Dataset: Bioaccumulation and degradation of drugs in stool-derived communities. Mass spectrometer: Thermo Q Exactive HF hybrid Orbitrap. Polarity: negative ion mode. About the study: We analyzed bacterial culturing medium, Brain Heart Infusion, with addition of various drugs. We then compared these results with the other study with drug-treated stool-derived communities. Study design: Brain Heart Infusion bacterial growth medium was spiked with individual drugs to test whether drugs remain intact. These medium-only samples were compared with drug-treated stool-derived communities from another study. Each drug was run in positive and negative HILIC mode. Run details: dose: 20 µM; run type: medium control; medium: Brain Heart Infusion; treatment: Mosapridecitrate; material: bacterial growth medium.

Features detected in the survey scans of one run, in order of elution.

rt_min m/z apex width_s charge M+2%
2.83 345.142 4.8e5 2 - -
2.83 459.137 4.7e5 2 - -
2.83 393.994 4.3e5 2 - -
2.83 419.131 3.6e5 3 - -
2.83 160.061 3.6e5 3 - -
2.83 94.994 2.9e5 2 - -
2.83 278.125 2.9e5 4 - -
2.83 387.236 2.6e5 3 - -
2.83 328.152 2.5e5 2 - -
2.83 364.119 2.3e5 4 - -
2.83 412.257 1.7e5 3 - -
2.83 239.077 1.5e6 2 - -
2.83 280.104 1.4e6 3 1 -
2.83 258.110 7.2e5 3 - -
2.83 193.035 7.0e5 5 - -
2.83 337.126 5.0e5 2 - -
2.83 443.080 4.6e5 2 - -
2.83 676.308 4.3e5 2 - -
2.83 289.068 4.2e5 3 - -
2.83 602.196 3.9e5 2 - -
2.83 416.179 3.3e5 2 - -
2.83 287.192 2.6e5 5 - -
2.83 363.105 2.1e5 4 - -
2.83 406.220 2.0e5 3 - -
2.83 333.094 1.8e5 4 - -
2.84 174.088 1.3e6 2 - -
2.84 202.083 8.0e5 2 - -
2.84 456.210 7.7e5 3 - -
2.84 343.210 6.0e5 2 - -
2.84 131.082 5.3e5 2 - -
2.84 329.220 4.6e5 4 - -
2.84 324.168 3.6e5 4 - -
2.84 173.093 2.3e5 2 - -
2.84 116.920 1.8e5 3 - -
2.84 474.184 1.7e5 4 - -
2.85 318.131 1.3e6 3 1 -
2.85 523.325 1.0e6 3 1 -
2.85 171.006 9.8e5 2 - -
2.85 393.152 9.8e5 4 - -
2.85 128.071 2.3e5 10 - -
2.85 423.152 2.2e5 2 - -
2.85 532.227 1.6e5 3 - -
2.85 293.049 4.4e5 3 - -
2.85 500.284 1.3e5 2 - -
2.85 117.928 1.3e5 4 - -
2.86 210.991 1.4e6 2 - -
2.86 315.204 9.0e5 3 1 -
2.86 511.098 5.7e5 2 - -
2.86 701.274 4.9e5 2 - -
2.86 385.173 3.5e5 2 - -
2.86 235.076 3.3e5 3 - -
2.86 122.072 2.8e5 3 - -
2.86 601.212 2.6e5 2 - -
2.86 537.168 2.6e5 2 - -
2.86 499.180 2.3e5 2 - -
2.86 415.184 2.2e5 3 - -
2.86 367.136 2.1e5 2 - -
2.86 441.035 2.0e5 2 - -
2.86 291.120 1.6e5 3 - -
2.86 245.014 1.5e5 2 - -
2.87 589.210 1.3e6 2 - -
2.87 377.086 1.2e6 3 - -
2.87 431.104 1.1e6 2 1 -
2.87 545.184 1.1e6 3 1 -
2.87 547.227 9.1e5 3 2 -
2.87 729.232 8.1e5 2 - -
2.87 228.064 6.7e5 3 - -
2.87 276.120 5.5e5 3 - -
2.87 96.778 4.9e5 2 - -
2.87 415.231 4.7e5 3 1 -
2.87 559.199 4.2e5 2 - -
2.87 96.780 3.9e5 2 - -
2.87 379.083 3.9e5 3 - -
2.87 311.038 2.9e5 2 - -
2.87 600.299 2.8e5 2 - -
2.87 592.210 2.6e5 2 - -
2.87 557.259 2.5e5 2 - -
2.87 358.173 2.5e5 2 - -
2.87 475.130 2.5e5 2 - -
2.87 166.062 2.4e5 2 - -
2.87 533.137 2.3e5 2 - -
2.87 168.042 2.2e5 2 - -
2.87 504.232 2.0e5 2 - -
2.87 618.236 1.5e5 2 - -
2.87 101.933 1.4e5 3 - -
2.88 116.071 1.3e6 2 - -
2.88 558.216 1.1e6 2 - -
2.88 354.178 9.3e5 2 - -
2.88 722.301 6.6e5 2 1 -
2.88 459.045 6.5e5 3 1 -
2.88 250.093 5.7e5 5 - -
2.88 518.173 5.2e5 2 - -
2.88 419.179 4.8e5 3 - -
2.88 598.285 4.4e5 2 - -
2.88 373.192 4.2e5 2 - -
2.88 167.997 4.0e5 2 - -
2.88 414.200 3.9e5 3 - -
2.88 173.926 3.6e5 3 - -
2.88 401.168 3.5e5 2 - -
2.88 396.189 2.7e5 2 - -
2.88 304.145 2.5e5 2 - -
2.88 416.252 2.4e5 2 - -
2.88 373.221 2.1e5 3 - -
2.88 320.146 1.6e5 2 - -
2.88 547.200 1.1e6 1 - -
2.88 433.194 1.0e6 2 - -
2.88 304.115 7.7e5 2 1 -
2.88 373.209 6.8e5 3 - -
2.88 460.205 5.3e5 3 - -
2.88 544.226 4.8e5 3 - -
2.88 329.147 4.2e5 2 - -
2.88 276.139 4.2e5 2 - -
2.88 559.238 3.7e5 2 - -
2.88 543.690 3.5e5 3 - -
2.88 587.269 3.2e5 3 - -
2.88 487.216 2.7e5 2 - -
2.88 447.174 2.7e5 3 - -
2.88 98.024 2.4e5 11 - -
2.88 375.152 2.4e5 2 - -
2.88 422.178 2.2e5 2 - -
2.88 201.124 1.7e5 5 - -
2.88 142.050 1.4e5 3 - -
2.89 323.029 9.0e5 2 - -
2.89 253.131 6.9e5 2 - -
2.89 473.091 5.4e5 2 - -
2.89 178.072 5.0e5 2 - -
2.89 677.339 4.0e5 2 1 -
2.89 343.162 2.9e5 2 - -
2.89 206.067 2.2e5 2 - -
2.89 348.141 2.0e5 2 - -
2.89 420.236 1.9e5 2 - -
2.89 114.055 1.7e5 11 - -
2.89 453.211 1.5e5 2 - -
2.89 400.232 1.3e5 2 - -
2.90 115.003 1.0e6 2 - -
2.90 161.056 9.7e5 3 - -
2.90 246.109 6.8e5 2 - -
2.90 191.030 6.3e5 9 - -
2.90 303.060 4.2e5 1 - -
2.90 405.071 3.7e5 3 - -
2.90 198.991 2.4e5 2 - -
2.90 166.965 2.2e5 4 - -
2.90 336.168 1.9e5 2 - -
2.90 329.194 1.8e5 4 - -
2.90 362.023 1.8e5 2 - -
2.90 320.062 1.6e5 2 - -
2.90 537.063 5.5e5 2 - -
2.90 114.019 5.0e5 2 - -
2.90 185.056 4.1e5 3 - -
2.90 371.157 3.8e5 2 - -
2.90 415.124 3.8e5 2 - -
2.90 373.065 3.4e5 2 - -
2.90 133.027 2.9e5 2 - -
2.90 236.023 2.7e5 3 - -
2.90 543.242 2.0e5 2 - -
2.90 457.134 1.8e5 2 - -
2.91 483.294 9.7e5 2 1 -
2.91 202.083 7.0e5 2 - -
2.91 158.925 5.4e5 2 - -
2.91 257.125 4.9e5 4 - -
2.91 308.162 4.4e5 2 - -
2.91 581.271 4.2e5 2 - -
2.91 178.940 4.0e5 2 - -
2.91 443.632 4.0e5 2 2 -
2.91 216.928 3.7e5 2 - -
2.91 370.150 3.1e5 2 - -
2.91 97.237 2.8e5 2 - -
2.91 96.701 2.7e5 2 - -
2.91 310.152 2.6e5 2 - -
2.91 355.103 2.5e5 2 - -
2.91 204.015 2.5e5 2 - -
2.91 469.134 2.2e5 2 - -
2.91 492.620 1.8e5 2 - -
2.91 406.139 1.6e5 2 - -
2.91 544.192 1.4e5 3 - -
2.92 196.950 1.5e6 2 - -
2.92 322.045 1.3e6 2 - -
2.92 342.143 6.5e5 2 - -
2.92 294.928 5.3e5 2 - -
2.92 420.022 5.2e5 2 - -
2.92 197.894 3.9e5 2 - -
2.92 264.147 3.7e5 2 - -
2.92 331.055 3.3e5 2 - -
2.92 164.956 3.2e5 3 - -
2.92 257.114 3.0e5 3 - -
2.92 210.962 2.9e5 2 - -
2.92 178.884 2.9e5 2 - -
2.92 412.113 2.7e5 3 - -
2.92 412.883 2.4e5 2 - -
2.92 262.105 2.4e5 5 - -
2.92 443.192 2.1e5 2 - -
2.92 80.962 1.9e5 2 - -
2.92 401.216 1.7e5 5 - -
2.92 364.065 1.7e5 2 - -
2.92 152.002 1.4e5 2 - -
2.92 303.131 6.5e5 3 - -
2.92 272.089 3.6e5 4 - -
2.92 401.108 3.2e5 2 - -
2.92 301.188 3.2e5 5 - -
2.92 112.936 2.8e5 2 - -
2.92 251.115 2.6e5 3 - -
2.92 376.136 2.5e5 2 - -
2.92 314.906 2.0e5 2 - -
2.92 277.033 1.9e5 2 - -
2.92 238.003 1.9e5 2 - -
2.93 460.028 6.6e5 2 - -
2.93 199.001 2.8e5 1 - -
2.93 372.081 2.4e5 2 - -
2.93 270.157 2.4e5 3 - -
2.93 203.019 2.1e5 2 - -
2.93 406.076 1.7e5 3 - -
2.93 113.024 1.4e5 9 - -
2.94 116.071 1.2e6 6 - -
2.94 274.105 1.2e6 3 - -
2.94 369.058 1.0e6 1 - -
2.94 383.059 8.3e5 1 - -
2.94 300.049 5.9e5 2 - -
2.94 423.163 4.7e5 5 - -
2.94 433.158 4.4e5 3 - -
2.94 404.131 3.4e5 2 - -
2.94 297.083 3.2e5 2 - -
2.94 330.071 2.2e5 3 - -
2.94 248.077 2.1e5 2 - -
2.94 479.146 2.0e5 2 - -
2.94 482.202 1.3e5 3 - -
2.94 445.193 1.4e6 2 - -
2.94 156.077 1.0e6 3 - -
2.94 444.247 5.9e5 3 - -
2.94 543.171 5.6e5 2 - -
2.94 268.055 5.3e5 1 - -
2.94 673.270 5.3e5 3 - -
2.94 236.078 4.0e5 4 - -
2.94 293.099 2.9e5 4 - -
2.94 673.317 2.6e5 2 - -
2.94 307.115 2.6e5 3 - -
2.95 393.222 1.5e6 2 - -
2.95 246.073 1.4e6 3 - -
2.95 174.101 1.3e6 3 1 -
2.95 308.099 1.3e6 3 - -
2.95 309.132 1.3e6 2 - -
2.95 259.105 1.2e6 2 - -
2.95 188.067 1.2e6 2 - -
2.95 266.088 9.4e5 3 1 -
2.95 345.215 9.2e5 2 - -
2.95 619.305 7.5e5 2 - -
2.95 155.059 7.3e5 2 - -
2.95 180.148 6.7e5 3 - -
2.95 420.174 5.1e5 2 - -
2.95 93.045 4.4e5 3 - -
2.95 61.987 3.5e5 7 - -
2.95 351.141 3.3e5 2 - -
2.95 379.136 2.6e5 3 - -
2.95 137.035 2.4e5 3 - -
2.95 531.279 2.3e5 3 - -
2.95 386.241 1.8e5 2 - -
2.95 501.268 1.7e5 3 - -
2.96 242.151 1.0e6 3 1 -
2.96 292.115 9.2e5 2 - -
2.96 190.072 7.7e5 4 - -
2.96 472.205 7.0e5 2 - -
2.96 289.116 6.2e5 2 - -
2.96 239.115 5.1e5 2 - -
2.96 372.225 4.6e5 3 - -
2.96 387.152 4.0e5 3 - -
2.96 376.102 3.9e5 3 - -
2.96 460.242 3.8e5 3 1 -
2.96 402.236 3.5e5 2 - -
2.96 505.179 3.5e5 3 - -
2.96 250.093 3.4e5 3 - -
2.96 430.231 3.3e5 3 - -
2.96 367.136 3.2e5 2 - -
2.96 110.072 3.0e5 2 - -
2.96 420.235 2.6e5 2 - -
2.96 429.247 2.6e5 3 - -
2.96 455.263 2.6e5 2 - -
2.96 175.072 2.5e5 3 - -
2.96 368.158 2.1e5 3 - -
2.96 375.152 2.0e5 2 - -
2.96 498.233 1.9e5 2 - -
2.96 416.215 1.6e5 3 - -
2.96 187.108 1.6e5 9 - -
2.96 441.211 1.6e5 2 - -
2.96 117.928 1.5e5 3 - -
2.96 367.174 1.5e5 2 - -
2.97 373.209 1.4e6 2 1 -
2.97 179.056 1.4e6 3 1 -
2.97 171.041 1.1e6 2 - -
2.97 211.083 1.1e6 2 1 -
2.97 243.062 1.1e6 3 - -
2.97 287.173 1.0e6 2 - -
2.97 215.067 9.9e5 3 - -
2.97 116.928 9.7e5 12 - -
2.97 325.162 8.2e5 2 - -
2.97 290.100 8.0e5 3 - -
2.97 388.147 7.8e5 2 - -
2.97 115.920 7.4e5 10 - -
2.97 100.933 7.2e5 10 - -
2.97 162.040 6.9e5 3 - -
2.97 195.051 6.6e5 3 - -
2.97 280.104 6.3e5 3 - -
2.97 337.125 6.0e5 3 - -
2.97 153.148 5.9e5 2 - -
2.97 358.210 5.8e5 2 - -
2.97 320.110 5.3e5 3 - -
2.97 189.051 5.2e5 3 - -
2.97 492.294 5.0e5 2 1 -
2.97 362.121 4.8e5 3 - -
2.97 331.126 4.3e5 3 - -
2.97 146.095 4.0e5 2 - -
2.97 382.173 3.4e5 3 - -
2.97 340.163 3.4e5 2 - -
2.97 276.084 3.3e5 4 - -
2.97 516.280 3.0e5 2 - -
2.97 357.104 2.9e5 2 - -
2.97 326.147 2.8e5 2 - -
2.97 248.089 2.8e5 2 - -
2.97 388.220 2.5e5 2 - -
2.97 423.664 2.4e5 4 - -
2.97 296.137 2.3e5 2 - -
2.97 305.018 2.3e5 2 - -
2.97 408.199 2.2e5 2 - -
2.97 370.210 2.1e5 2 - -
2.97 432.246 2.0e5 2 - -
2.97 318.167 2.0e5 2 - -
2.97 349.137 2.0e5 2 - -
2.97 432.174 1.8e5 3 - -
2.97 217.083 1.8e5 3 - -
2.97 108.056 1.7e5 3 - -
2.97 206.067 1.7e5 3 - -
2.97 473.273 1.7e5 2 - -
2.97 132.923 1.5e5 4 - -
2.97 245.023 1.4e5 2 - -
2.97 459.258 1.4e5 2 - -
2.97 247.130 1.4e5 3 - -
2.97 263.089 1.4e5 2 - -
2.97 120.019 1.3e5 3 - -
2.97 460.224 7.7e5 2 1 -
2.97 406.220 7.4e5 3 - -
2.97 497.103 5.8e5 2 - -
2.97 359.194 5.5e5 3 - -
2.97 361.137 4.8e5 3 - -
2.97 347.121 4.1e5 4 - -
2.97 245.089 3.6e5 2 - -
2.97 479.200 3.0e5 2 - -
2.97 485.201 2.9e5 2 - -
2.97 395.131 2.8e5 2 - -
2.97 814.794 2.7e5 2 2 -
2.97 318.094 2.7e5 2 - -
2.97 391.148 2.5e5 3 - -
2.97 444.174 2.5e5 2 - -
2.97 390.116 2.5e5 3 - -
2.97 317.183 2.4e5 3 - -
2.97 135.029 2.1e5 4 - -
2.97 569.684 1.9e5 5 - -
2.97 428.227 1.8e5 2 - -
2.97 445.241 1.8e5 2 - -
2.97 378.152 1.7e5 2 - -
2.97 403.147 1.5e5 3 - -
2.97 377.132 1.5e5 3 - -
2.97 419.142 1.4e5 4 - -
2.97 418.159 1.4e5 4 - -
2.98 491.163 1.2e6 3 1 -
2.98 294.083 1.1e6 3 - -
2.98 348.105 8.5e5 3 1 -
2.98 365.120 3.1e5 3 - -
2.98 518.174 1.4e5 1 - -
2.99 282.121 1.2e6 3 1 -
2.99 245.126 1.0e6 2 1 -
2.99 317.110 3.4e5 5 - -
2.99 519.158 3.3e5 2 - -
2.99 191.030 3.1e5 17 - -
2.99 242.078 2.9e5 3 - -
2.99 316.115 2.9e5 4 - -
2.99 312.132 1.8e5 3 - -
2.99 171.006 1.7e5 2 - -
2.99 306.094 1.7e5 2 - -
2.99 417.103 1.4e5 1 - -
2.99 413.069 1.3e5 3 - -
2.99 274.152 7.9e5 2 - -
2.99 345.178 4.7e5 3 - -
2.99 229.046 4.1e5 3 - -
2.99 532.238 3.7e5 2 1 -
2.99 217.119 3.5e5 6 - -
2.99 462.185 3.0e5 3 - -
2.99 660.810 2.7e5 4 2 -
2.99 490.179 2.4e5 2 - -
2.99 191.064 2.1e5 1 - -
2.99 681.179 1.9e5 2 - -
2.99 191.033 1.7e5 3 - -
2.99 520.750 1.5e5 2 2 -
2.99 373.185 1.4e5 2 - -
3.00 201.051 5.4e5 3 - -
3.00 317.147 4.2e5 3 1 -
3.00 404.142 3.7e5 3 - -
3.00 224.068 3.1e5 3 - -
3.00 610.060 1.8e5 3 - -
3.00 538.706 1.8e5 3 2 -
3.00 414.284 1.7e5 3 - -
3.00 540.172 1.5e5 2 - -
3.00 704.239 1.5e5 2 - -
